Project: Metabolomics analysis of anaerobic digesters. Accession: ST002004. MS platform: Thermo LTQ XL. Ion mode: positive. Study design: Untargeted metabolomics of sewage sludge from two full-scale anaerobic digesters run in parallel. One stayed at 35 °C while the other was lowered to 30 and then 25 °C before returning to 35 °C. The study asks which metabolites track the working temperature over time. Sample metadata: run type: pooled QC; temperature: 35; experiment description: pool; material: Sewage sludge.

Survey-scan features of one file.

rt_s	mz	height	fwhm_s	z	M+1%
949	164.118	1.6e4	15	-	-
950	158.986	1.8e4	28	-	-
950	96.921	1.5e4	18	-	-
950	208.557	1.1e4	20	-	-
950	167.964	9.3e3	7	-	-
950	150.094	8.1e3	6	-	-
951	200.018	3.1e4	7	-	-
951	112.895	1.9e4	19	-	-
951	199.180	9.9e3	14	-	-
951	83.060	8.4e3	11	-	-
952	158.996	3.6e5	5	-	-
953	136.940	1.6e5	35	-	-
953	339.970	1.0e4	18	-	-
953	193.143	9.6e3	6	-	-
953	139.993	8.2e3	13	-	-
953	158.012	2.1e5	4	-	-
953	118.086	3.0e4	6	-	-
953	301.008	1.0e4	10	-	-
954	200.032	1.1e4	18	-	-
955	104.992	2.9e4	29	-	-
955	146.093	1.9e4	8	-	-
956	158.996	3.8e5	8	-	-
956	81.988	4.3e4	18	-	-
956	207.159	9.5e3	12	-	-
957	523.302	4.1e4	79	-	-
957	391.284	1.3e4	73	-	-
958	325.073	1.9e4	9	-	-
958	105.042	1.6e4	9	-	-
959	507.328	2.6e4	28	-	-
959	256.952	1.7e4	5	-	-
959	326.069	1.2e4	5	-	-
960	98.975	3.1e4	8	-	-
960	243.287	1.2e4	22	-	-
960	267.172	9.6e3	20	-	-
961	146.093	1.8e4	10	-	-
961	194.711	1.2e4	43	-	-
961	242.087	1.1e4	33	-	-
961	218.943	1.1e4	12	-	-
961	459.351	8.6e3	6	-	-
961	258.971	8.6e3	6	-	-
961	503.376	9.7e3	10	-	-
961	60.057	9.4e3	19	-	-
961	391.224	8.4e3	12	-	-
961	222.026	7.9e3	12	-	-
962	165.109	1.9e5	25	-	-
962	200.030	1.7e4	22	-	-
962	257.968	9.9e3	7	-	-
962	277.104	8.4e3	12	-	-
963	164.107	5.4e4	10	-	-
963	112.895	2.4e4	13	-	-
963	82.026	1.1e4	8	-	-
963	199.001	1.1e4	4	-	-
963	72.879	9.2e3	36	-	-
963	172.907	9.1e3	23	-	-
963	202.055	8.1e3	10	-	-
964	114.893	1.0e4	12	-	-
965	200.042	1.6e4	32	-	-
966	81.987	4.0e4	17	-	-
966	181.980	8.7e3	10	-	-
968	158.984	1.6e4	28	-	-
968	164.099	1.2e4	6	-	-
968	83.060	9.9e3	10	-	-
968	288.117	7.9e3	4	-	-
969	268.097	2.0e4	24	-	-
969	286.119	1.9e4	7	-	-
969	112.896	1.9e4	5	-	-
969	166.113	1.3e4	40	-	-
969	66.149	1.1e4	127	-	-
969	153.090	1.1e4	7	-	-
969	326.068	9.8e3	6	-	-
969	365.157	8.4e3	5	-	-
969	98.975	2.5e4	8	-	-
969	306.263	1.2e4	14	-	-
969	164.079	1.1e4	40	-	-
970	356.472	1.1e4	26	-	-
971	200.019	4.6e4	20	-	-
971	286.108	1.3e4	12	-	-
971	164.140	1.1e4	17	-	-
971	330.897	9.0e3	16	-	-
972	146.094	2.0e4	14	-	-
973	146.099	1.0e4	19	-	-
973	436.253	1.0e4	7	-	-
974	96.921	9.8e3	16	-	-
975	98.975	2.2e4	11	-	-
975	256.947	1.3e4	26	-	-
975	197.960	9.2e3	23	-	-
976	287.116	6.9e4	23	-	-
976	146.980	1.9e4	28	-	-
976	164.118	1.4e4	6	-	-
976	164.121	1.3e4	6	-	-
977	104.107	1.9e4	41	-	-
977	193.143	1.1e4	24	-	-
977	176.139	2.8e4	69	-	-
977	177.007	1.3e4	14	-	-
977	201.020	1.1e4	13	-	-
977	398.988	1.0e4	8	-	-
977	223.010	9.9e3	16	-	-
977	114.892	8.7e3	37	-	-
977	83.060	8.1e3	11	-	-
978	326.066	1.3e4	46	-	-
979	200.019	2.4e4	9	-	-
979	158.986	1.5e4	40	-	-
979	325.072	1.4e4	4	-	-
979	200.015	1.4e4	30	-	-
979	480.280	1.3e4	44	-	-
979	568.331	1.1e4	33	-	-
979	150.094	8.5e3	8	-	-
980	118.086	3.3e4	37	-	-
980	158.985	2.0e4	12	-	-
980	358.012	1.4e4	27	-	-
980	139.991	1.3e4	16	-	-
980	243.287	1.2e4	20	-	-
980	208.990	1.0e4	4	-	-
980	391.224	1.0e4	15	-	-
980	261.130	7.9e3	18	-	-
981	87.091	9.9e4	15	-	-
981	101.071	5.4e4	41	-	-
981	200.031	1.8e4	17	-	-
982	325.072	1.4e4	7	-	-
982	524.305	1.3e4	16	-	-
982	256.939	1.1e4	25	-	-
983	242.284	6.1e4	413	-	-
983	98.965	8.6e3	12	-	-
984	196.952	3.2e5	71	-	-
984	117.113	2.0e4	24	-	-
984	81.520	9.8e3	17	-	-
985	88.075	1.0e5	18	-	-
985	96.921	1.2e4	14	-	-
985	307.488	9.7e3	10	-	-
985	164.106	5.3e4	5	-	-
985	286.106	1.3e4	12	-	-
985	222.026	8.9e3	15	-	-
985	228.001	8.3e3	5	-	-
986	98.975	2.8e4	10	-	-
986	104.992	2.8e4	20	-	-
986	104.107	1.7e4	25	-	-
986	268.103	1.3e4	36	-	-
986	167.964	9.9e3	30	-	-
986	131.162	8.6e3	14	-	-
987	256.954	1.2e4	20	-	-
988	158.996	3.1e5	7	-	-
988	200.018	3.0e4	13	-	-
988	200.028	2.8e4	19	-	-
989	88.075	9.9e4	87	-	-
989	164.116	2.0e4	17	-	-
989	232.929	9.1e3	44	-	-
991	87.091	1.2e5	26	-	-
991	288.118	1.0e4	18	-	-
992	165.109	1.7e5	16	-	-
993	193.143	9.2e3	17	-	-
993	286.118	2.4e4	10	-	-
993	150.094	1.0e4	6	-	-
993	208.990	9.3e3	12	-	-
993	172.152	8.2e3	11	-	-
994	200.019	2.9e4	12	-	-
995	165.109	1.8e5	8	-	-
995	96.921	1.4e4	14	-	-
995	590.425	1.0e4	12	-	-
995	60.057	9.1e3	17	-	-
995	218.943	8.5e3	8	-	-
996	287.116	8.6e4	20	-	-
996	104.992	2.0e4	20	-	-
996	153.090	1.3e4	83	-	-
997	206.991	1.8e4	21	-	-
997	164.120	1.4e4	5	-	-
997	158.982	1.1e4	9	-	-
997	464.306	9.8e3	11	-	-
997	139.990	9.4e3	16	-	-
999	567.328	2.6e4	132	-	-
999	112.895	2.3e4	25	-	-
999	158.986	1.6e4	17	-	-
999	223.005	1.5e4	9	-	-
999	302.305	1.0e4	19	-	-
999	185.021	9.2e3	26	-	-
999	72.879	8.3e3	7	-	-
1000	158.012	1.7e5	30	-	-
1000	435.250	2.3e4	4	-	-
1000	391.224	1.0e4	11	-	-
1000	207.159	9.2e3	8	-	-
1001	118.086	2.1e4	18	-	-
1001	80.993	1.2e4	45	-	-
1002	163.968	2.9e4	112	-	-
1002	164.140	1.1e4	32	-	-
1002	273.167	9.0e3	20	-	-
1003	130.158	9.6e4	227	1	10
1003	101.071	5.5e4	31	-	-
1003	146.094	2.2e4	12	-	-
1003	166.114	1.4e4	42	-	-
1003	191.022	1.4e4	51	-	-
1003	274.274	1.2e4	58	-	-
1004	267.172	8.2e3	10	-	-
1005	150.094	1.4e4	6	-	-
1005	82.026	8.3e3	6	-	-
1007	164.079	1.3e4	23	-	-
1008	165.109	1.7e5	20	-	-
1008	164.106	5.6e4	11	-	-
1008	144.982	3.8e4	76	-	-
1008	377.007	2.1e4	17	-	-
1008	325.073	1.4e4	19	-	-
1008	286.106	1.1e4	5	-	-
